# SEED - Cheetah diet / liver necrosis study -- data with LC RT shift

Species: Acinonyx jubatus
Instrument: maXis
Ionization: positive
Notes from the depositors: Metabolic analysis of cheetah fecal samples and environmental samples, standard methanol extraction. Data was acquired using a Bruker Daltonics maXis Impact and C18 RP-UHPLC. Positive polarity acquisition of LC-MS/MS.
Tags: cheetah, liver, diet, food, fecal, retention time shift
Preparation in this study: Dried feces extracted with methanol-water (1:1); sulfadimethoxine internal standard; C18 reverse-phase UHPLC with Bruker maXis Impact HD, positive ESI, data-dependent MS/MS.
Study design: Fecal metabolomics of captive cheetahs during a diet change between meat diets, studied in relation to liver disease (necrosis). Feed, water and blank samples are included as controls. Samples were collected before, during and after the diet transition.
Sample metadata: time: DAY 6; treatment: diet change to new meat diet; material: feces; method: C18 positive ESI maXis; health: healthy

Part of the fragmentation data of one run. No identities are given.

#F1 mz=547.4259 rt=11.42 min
115.9634 100
117.9606 38
183.0445 39
194.9956 41
494.0002 39

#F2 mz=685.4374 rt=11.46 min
685.2734 1
685.4365 100

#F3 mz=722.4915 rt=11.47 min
115.9632 3
439.2044 12
440.2069 2
495.2657 56
496.2675 21
497.2754 5
551.3287 62
552.3314 24
553.3342 4
607.3919 56
608.3934 20
609.3981 6
663.4538 29
664.4569 15
665.4596 5
685.4360 100
686.4357 28

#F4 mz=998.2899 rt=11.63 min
223.0623 11
225.0422 8
267.0008 6
281.0539 12
285.0100 11
299.0626 29
300.0653 7
341.0222 18
355.0699 100
356.0710 35
357.0689 22
358.0732 7
359.0275 28
371.1004 45
372.1061 14
373.0927 10
429.0906 37
430.0871 9
431.0917 6
445.1221 14
446.1149 7
447.1190 12

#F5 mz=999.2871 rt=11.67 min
223.0627 9
225.0464 10
281.0538 11
285.0091 17
297.0834 8
299.0603 33
341.0172 11
355.0714 100
356.0720 24
357.0665 19
358.0745 8
359.0280 26
361.0304 7
371.1037 44
372.1029 32
373.0922 14
429.0880 40
430.0917 19
431.0879 7
445.1217 16
446.1191 7
447.1223 8
